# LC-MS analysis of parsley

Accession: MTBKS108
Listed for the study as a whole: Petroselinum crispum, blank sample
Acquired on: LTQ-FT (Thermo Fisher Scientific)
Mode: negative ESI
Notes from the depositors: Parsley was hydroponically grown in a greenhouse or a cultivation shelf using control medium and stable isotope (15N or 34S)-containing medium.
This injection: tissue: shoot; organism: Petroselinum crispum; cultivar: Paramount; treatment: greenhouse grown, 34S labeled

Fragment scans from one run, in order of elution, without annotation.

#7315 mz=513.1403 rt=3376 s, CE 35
[469.193,70.5]
[409.190,6.4]
[367.311,2.3]
[349.165,100.0]
[325.181,5.3]
[187.089,5.1]
[162.945,57.8]

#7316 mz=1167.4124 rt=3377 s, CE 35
[1124.041,13.5]
[1109.289,3.4]
[1082.368,3.3]
[1080.235,100.0]
[1037.701,3.3]
[991.893,2.5]
[895.526,3.9]
[893.467,3.1]
[838.545,3.9]
[798.124,2.2]
[605.318,9.0]
[563.843,2.4]
[524.196,3.8]
[483.799,2.0]

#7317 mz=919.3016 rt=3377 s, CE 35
[901.305,8.4]
[889.547,6.9]
[875.266,69.5]
[851.241,6.7]
[835.139,15.4]
[793.345,27.8]
[785.207,100.0]
[757.270,9.7]
[743.392,59.9]
[742.779,4.0]
[715.197,5.0]
[699.311,14.2]
[649.379,36.8]
[648.760,3.8]
[615.262,3.3]
[563.293,3.8]
[401.191,10.4]
[375.351,7.8]

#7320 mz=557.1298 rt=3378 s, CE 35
[539.304,2.4]
[514.029,16.4]
[513.005,100.0]
[471.236,2.1]
[349.149,4.0]
[163.096,2.0]

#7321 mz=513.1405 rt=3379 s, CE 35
[469.208,77.4]
[427.180,2.9]
[409.277,9.5]
[367.135,2.3]
[349.221,100.0]
[325.193,4.4]
[162.988,61.8]

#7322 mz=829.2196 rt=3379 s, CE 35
[811.374,16.3]
[797.195,4.8]
[785.178,100.0]
[769.539,6.6]
[708.303,2.9]
[706.336,35.5]
[685.506,3.0]
[653.417,41.2]
[652.431,23.3]
[651.290,7.3]
[609.502,3.5]
[608.751,3.1]
[605.290,10.6]
[587.185,3.8]
[583.037,9.2]
[563.149,7.6]
[545.310,4.3]
[505.714,2.9]

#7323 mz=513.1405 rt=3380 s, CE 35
[496.280,4.2]
[495.247,3.6]
[470.214,100.0]
[469.167,5.0]
[428.131,3.3]
[410.291,7.8]
[401.368,2.3]
[368.386,4.0]
[350.206,79.8]
[349.154,47.2]
[326.311,3.1]
[325.044,6.2]
[215.874,2.6]
[164.067,36.5]
[163.077,50.2]
[145.038,3.5]

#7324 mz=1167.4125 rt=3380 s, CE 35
[1149.425,2.1]
[1139.033,3.7]
[1131.185,4.6]
[1124.803,5.1]
[1121.362,5.7]
[1081.140,100.0]
[1041.425,7.0]
[1039.751,6.7]
[1024.994,3.4]
[1008.195,4.9]
[997.578,3.1]
[896.550,4.7]
[806.919,2.3]
[742.201,3.1]
[607.228,3.6]
[606.070,2.5]
[605.340,2.2]
[593.335,4.9]

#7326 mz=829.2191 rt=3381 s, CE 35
[811.605,3.9]
[810.727,5.5]
[797.269,4.9]
[785.276,100.0]
[783.729,2.9]
[769.203,2.7]
[741.834,3.3]
[706.184,34.3]
[662.731,2.7]
[662.130,2.6]
[653.363,25.6]
[652.536,23.3]
[651.482,6.6]
[605.231,2.9]
[587.072,4.9]
[563.174,3.3]
[545.300,3.2]
[497.271,2.7]

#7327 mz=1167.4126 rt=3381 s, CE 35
[1151.220,46.3]
[1125.325,35.1]
[1124.527,15.8]
[1081.454,100.0]
[1080.700,41.0]
[1079.319,22.7]
[1039.552,17.2]
[1022.381,20.7]
[1007.376,7.2]
[941.512,8.1]
[819.381,7.3]
[629.189,11.1]
[616.817,10.9]
[593.194,8.1]
[569.572,11.2]
[563.346,13.1]
[541.182,9.7]
[532.210,9.6]

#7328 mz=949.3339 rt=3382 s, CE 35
[931.104,41.3]
[928.292,7.2]
[926.745,76.4]
[921.453,12.4]
[917.488,15.5]
[912.983,13.9]
[905.424,100.0]
[889.683,14.0]
[865.377,21.0]
[853.177,7.8]
[757.374,11.3]
[731.702,14.3]
[671.906,16.2]
[633.219,9.8]
[604.987,26.4]
[545.674,9.2]
[361.303,9.8]
[339.168,9.8]

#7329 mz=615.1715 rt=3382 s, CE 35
[599.223,18.5]
[573.068,9.0]
[555.128,23.7]
[515.199,25.7]
[514.195,10.8]
[511.217,15.2]
[473.105,75.5]
[472.178,34.4]
[471.175,100.0]
[470.133,37.6]
[469.204,14.5]
[453.219,14.2]
[452.396,12.1]
[429.170,38.5]
[428.225,18.8]
[427.262,16.1]
[308.202,11.5]
[307.161,13.8]

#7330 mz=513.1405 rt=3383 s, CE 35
[492.149,10.3]
[483.242,4.3]
[470.165,100.0]
[468.700,11.8]
[442.352,4.5]
[434.196,3.2]
[410.239,17.5]
[393.847,3.1]
[379.169,3.2]
[367.679,7.9]
[350.157,91.2]
[349.213,49.3]
[326.195,4.0]
[291.167,6.1]
[289.122,3.1]
[269.115,5.4]
[164.047,19.4]
[162.986,41.5]

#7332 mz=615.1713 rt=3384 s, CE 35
[599.331,12.2]
[573.262,7.5]
[555.099,23.7]
[554.341,6.9]
[515.224,24.7]
[511.309,11.1]
[473.217,69.5]
[472.337,37.2]
[471.245,100.0]
[470.174,38.5]
[469.166,17.6]
[453.280,18.0]
[429.228,29.7]
[428.272,18.2]
[427.242,15.3]
[309.181,7.7]
[308.149,10.4]
[307.149,7.4]

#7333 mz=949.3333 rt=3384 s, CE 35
[931.709,32.5]
[930.973,32.0]
[919.641,19.4]
[905.259,100.0]
[861.887,14.6]
[833.094,45.7]
[831.708,32.2]
[829.597,18.7]
[805.648,19.5]
[780.400,18.5]
[773.550,17.1]
[743.229,23.5]
[727.477,21.1]
[606.848,21.7]
[605.250,34.9]
[574.408,32.7]
[546.375,14.6]
[545.174,21.7]

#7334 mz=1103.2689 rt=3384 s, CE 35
[939.109,20.2]
[776.998,5.7]
[709.189,4.2]
[673.095,5.4]
[631.061,50.7]
[605.229,24.0]
[589.285,10.0]
[587.085,22.1]
[563.271,100.0]
[545.134,34.5]
[539.210,28.3]
[527.277,40.1]
[495.042,7.1]
[471.171,76.8]
[431.213,7.4]
[427.129,8.8]
[375.076,4.4]
[307.276,5.5]

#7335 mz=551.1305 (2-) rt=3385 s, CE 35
[939.113,5.5]
[631.067,28.9]
[589.295,4.8]
[587.224,12.2]
[564.213,18.6]
[563.159,100.0]
[545.274,8.9]
[540.180,4.9]
[538.983,31.9]
[527.200,22.0]
[513.309,5.0]
[503.274,7.5]
[495.212,6.1]
[472.247,4.9]
[471.189,42.2]
[431.171,4.9]
[427.174,5.3]
[269.185,7.0]

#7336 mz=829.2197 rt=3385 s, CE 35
[812.573,3.6]
[811.410,7.6]
[798.426,8.4]
[787.104,3.3]
[786.119,100.0]
[784.536,11.5]
[770.479,5.4]
[724.318,4.1]
[718.486,3.6]
[707.046,17.0]
[667.858,4.7]
[662.954,3.3]
[654.472,13.9]
[653.373,25.9]
[606.361,4.1]
[593.673,3.4]
[587.344,6.1]
[530.194,4.0]

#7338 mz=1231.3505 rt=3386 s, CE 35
[1213.239,26.5]
[1187.230,29.4]
[1186.502,13.6]
[1169.306,23.6]
[1151.427,17.3]
[1129.344,15.0]
[1125.561,37.4]
[1087.192,100.0]
[1067.318,51.0]
[1053.309,10.8]
[957.586,12.1]
[945.143,12.9]
[943.119,14.1]
[922.991,75.7]
[779.104,36.9]
[597.078,12.9]
[494.947,12.7]
[469.486,15.7]

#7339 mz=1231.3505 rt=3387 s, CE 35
[1213.134,99.1]
[1200.484,30.6]
[1188.304,56.5]
[1172.457,36.4]
[1130.249,56.3]
[1087.936,85.1]
[1068.194,59.7]
[1067.209,100.0]
[1055.554,48.5]
[1044.319,42.4]
[1026.388,29.4]
[1019.580,23.8]
[965.136,23.4]
[684.198,30.2]
[673.024,26.0]
[598.352,28.0]
[536.163,21.5]
[427.132,34.7]

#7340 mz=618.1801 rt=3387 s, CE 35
[574.234,7.8]
[555.953,27.0]
[516.321,21.6]
[515.556,8.3]
[512.290,12.2]
[474.273,60.9]
[473.303,38.9]
[472.123,100.0]
[471.177,40.9]
[470.205,23.4]
[454.201,18.5]
[453.209,11.7]
[430.292,26.4]
[429.182,14.3]
[428.225,15.7]
[427.344,10.7]
[309.135,9.4]
[308.173,7.5]

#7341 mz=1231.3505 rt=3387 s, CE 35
[1215.797,28.9]
[1215.116,30.8]
[1214.098,100.0]
[1189.119,97.9]
[1177.270,35.9]
[1169.524,18.1]
[1131.087,78.7]
[1089.138,18.2]
[1088.184,36.2]
[1071.293,21.3]
[1069.271,84.8]
[1044.545,26.6]
[1017.511,51.9]
[967.287,27.7]
[780.202,22.1]
[452.932,24.3]
[429.237,25.6]
[397.383,18.8]

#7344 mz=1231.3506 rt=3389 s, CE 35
[1213.463,100.0]
[1211.898,31.6]
[1087.594,52.4]
[1081.525,31.3]
[1043.387,33.6]
[1005.389,29.3]
[922.984,40.4]
[685.420,22.9]
[619.214,26.3]

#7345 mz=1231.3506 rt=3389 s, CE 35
[1212.774,21.3]
[1211.843,48.5]
[1199.291,19.1]
[1188.218,100.0]
[1187.498,88.6]
[1170.307,17.4]
[1169.578,23.8]
[1152.170,17.2]
[1109.010,19.8]
[1088.139,70.1]
[1087.175,55.8]
[1085.224,14.3]
[1067.913,41.9]
[1055.276,16.9]
[1025.355,14.1]
[982.536,16.3]
[615.098,25.6]
[468.817,14.5]

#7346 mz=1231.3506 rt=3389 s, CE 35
[1216.490,18.1]
[1215.491,16.1]
[1201.584,13.4]
[1189.271,100.0]
[1187.265,10.1]
[1171.531,17.2]
[1130.420,16.2]
[1101.157,16.1]
[1089.448,47.9]
[1088.251,38.6]
[1069.659,12.0]
[1068.255,32.7]
[1064.917,15.4]
[1056.959,17.9]
[1045.373,10.5]
[935.063,11.2]
[925.408,16.1]
[759.044,13.9]

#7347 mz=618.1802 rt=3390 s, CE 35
[556.019,20.3]
[516.197,19.8]
[515.364,9.8]
[514.286,7.1]
[512.335,16.7]
[474.179,79.2]
[473.163,37.4]
[472.159,100.0]
[471.217,50.7]
[470.280,22.6]
[454.252,15.0]
[453.375,9.3]
[430.277,26.1]
[429.238,20.3]
[428.192,22.3]
[427.267,9.8]
[309.166,10.8]
[308.128,8.8]

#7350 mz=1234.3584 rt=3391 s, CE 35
[1190.590,100.0]
[1184.148,30.2]
[1153.376,44.5]
[1113.748,46.9]
[1072.113,42.2]
[1054.011,21.2]
[1040.815,23.5]
[983.676,21.2]
[880.483,47.0]
[669.335,23.5]
[599.349,84.3]
[525.156,25.9]

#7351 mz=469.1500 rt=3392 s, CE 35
[427.300,2.4]
[409.203,8.5]
[407.199,2.8]
[367.083,15.0]
[349.181,100.0]
[325.174,53.1]
[307.167,3.8]
[305.139,4.0]
[289.166,3.5]
[187.016,8.8]
[162.998,37.0]
[144.975,65.2]

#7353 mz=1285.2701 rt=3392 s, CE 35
[1266.895,11.7]
[1225.215,10.7]
[1182.545,6.7]
[1140.948,8.5]
[1011.105,3.4]
[669.037,93.4]
[668.208,21.1]
[624.794,3.7]
[609.073,5.8]
[582.952,4.2]
[567.068,27.8]
[525.203,100.0]
[524.358,8.4]
[507.061,3.1]
[462.651,2.6]
[419.077,3.1]
[381.251,2.8]
[379.302,2.5]

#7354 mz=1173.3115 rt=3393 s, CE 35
[1155.329,25.9]
[1129.130,100.0]
[1117.152,10.0]
[1087.643,7.4]
[1027.277,6.2]
[888.560,13.9]
[865.713,31.5]
[825.345,5.0]
[627.478,11.7]
[559.308,9.3]
[546.380,33.7]
[397.791,5.0]
